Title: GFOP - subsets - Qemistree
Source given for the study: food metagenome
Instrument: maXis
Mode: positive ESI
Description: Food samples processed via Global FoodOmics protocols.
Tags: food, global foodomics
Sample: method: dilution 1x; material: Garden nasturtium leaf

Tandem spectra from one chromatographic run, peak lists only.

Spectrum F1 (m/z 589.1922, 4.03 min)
Peak,mz,Int.
1,109.0262,7
2,127.0400,6
3,137.0595,100
4,138.0617,7
5,161.0584,18
6,175.0755,41
7,187.0738,15
8,197.0936,6
9,199.0819,5
10,247.0722,6
11,251.1057,28
12,263.1028,6
13,279.1037,33
14,280.1011,6
15,291.1002,30
16,292.1055,12
17,300.1961,6
18,303.0486,7
19,311.1278,74
20,312.1289,13
21,323.1295,34
22,324.1317,6

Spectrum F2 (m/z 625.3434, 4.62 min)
Peak,mz,Int.
1,123.1165,1
2,143.1066,1
3,149.1328,1
4,303.2326,2
5,305.2478,2
6,321.2433,2
7,323.2571,1
8,331.9550,1
9,351.9615,1
10,393.9715,3
11,413.9771,2
12,415.9747,2
13,455.9877,2
14,475.9957,3
15,477.9888,5
16,540.0060,12
17,541.0088,2
18,558.0168,4
19,622.0292,100
20,623.0322,26

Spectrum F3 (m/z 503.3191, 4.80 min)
Peak,mz,Int.
1,105.0703,4
2,121.1021,5
3,133.1029,6
4,135.1193,6
5,137.0575,5
6,145.1009,9
7,149.1353,4
8,165.0889,10
9,201.1642,6
10,219.1771,11
11,237.1868,6
12,239.2051,4
13,501.2069,4
14,501.3048,100
15,503.3194,94

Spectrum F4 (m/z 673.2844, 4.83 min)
Peak,mz,Int.
1,337.1104,5
2,343.1299,7
3,351.0957,13
4,365.1125,5
5,366.1173,5
6,422.2489,9
7,489.1487,5
8,490.1492,7
9,502.1989,8
10,503.2041,6
11,516.2102,100
12,517.2137,41
13,518.2144,8
14,673.2852,36

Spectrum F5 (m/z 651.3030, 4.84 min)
Peak,mz,Int.
1,122.0959,5
2,150.0923,6
3,283.1469,2
4,291.1339,5
5,313.1155,5
6,314.1191,3
7,337.1072,4
8,343.1299,100
9,344.1338,20
10,345.1440,14
11,346.1490,3
12,448.1882,3
13,450.1656,7
14,462.2017,8
15,463.2042,2
16,466.2366,12
17,467.2352,3
18,476.2191,3
19,494.2293,65
20,495.2332,16
21,496.2340,4
22,649.3836,4

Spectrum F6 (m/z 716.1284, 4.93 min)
Peak,mz,Int.
1,127.0374,4
2,291.1096,4
3,305.0121,87
4,306.0149,13
5,315.0474,17
6,333.0080,100
7,334.0086,19
8,335.0056,8
9,379.1329,10
10,428.3370,6
11,528.2079,7
12,560.2372,11
13,573.4916,15
14,685.2722,5
15,686.2817,6

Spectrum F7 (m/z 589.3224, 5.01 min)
Peak,mz,Int.
1,109.1017,3
2,123.1162,4
3,149.1306,4
4,151.1492,4
5,289.0523,5
6,305.2516,3
7,321.2379,3
8,339.2545,18
9,341.2708,6
10,483.3015,4
11,501.3044,27
12,503.3206,14
13,542.3118,3
14,543.3135,61
15,544.2681,4
16,544.3163,14
17,545.3282,41
18,546.3298,18
19,547.3363,3
20,586.2992,6
21,587.3040,82
22,589.3204,100

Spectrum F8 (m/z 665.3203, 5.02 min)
Peak,mz,Int.
1,122.0985,23
2,150.0925,27
3,204.1031,7
4,259.1066,18
5,260.1111,6
6,313.1189,75
7,314.1245,20
8,357.1443,27
9,358.1503,8
10,434.1707,8
11,434.2072,11
12,462.2032,100
13,463.2049,27
14,470.1931,17
15,471.1965,6
16,480.2561,6
17,508.2479,22
18,509.2485,7
19,583.2601,6
20,619.2779,11
21,620.2834,6
22,622.0294,43

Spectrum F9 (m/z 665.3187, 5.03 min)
Peak,mz,Int.
1,122.0957,18
2,150.0918,41
3,259.1090,23
4,313.1177,100
5,314.1224,18
6,315.1253,7
7,357.1446,59
8,358.1476,18
9,359.1591,6
10,434.1699,8
11,434.2082,8
12,450.1692,10
13,462.2027,97
14,463.2046,24
15,470.1919,16
16,480.2501,12
17,496.2084,10
18,508.2440,41
19,509.2476,8
20,619.2802,12
21,622.0307,57
22,623.0341,13

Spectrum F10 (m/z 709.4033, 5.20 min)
Peak,mz,Int.
1,120.0823,24
2,121.0874,5
3,128.1068,4
4,156.1030,3
5,165.1003,5
6,251.1422,4
7,259.1523,3
8,262.1581,4
9,287.1513,27
10,288.1594,5
11,303.1331,13
12,355.1324,4
13,357.1446,6
14,390.2142,9
15,391.2189,3
16,407.2316,4
17,431.2810,4
18,459.2736,11
19,506.2316,33
20,507.2293,13
21,709.4072,100

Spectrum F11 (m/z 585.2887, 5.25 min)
Peak,mz,Int.
1,315.1320,7
2,337.2327,16
3,339.2162,4
4,499.2903,18
5,500.2878,4
6,541.2982,74
7,542.3053,30
8,543.3085,10
9,567.2852,4
10,585.2903,100

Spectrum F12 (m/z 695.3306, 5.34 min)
Peak,mz,Int.
1,150.0901,6
2,204.1041,7
3,232.1332,6
4,303.1353,61
5,304.1343,6
6,357.1401,5
7,478.2404,6
8,506.2299,100
9,507.2322,23
10,508.2411,9
11,538.2556,16
12,539.2582,4
13,599.2397,3
14,599.5054,3
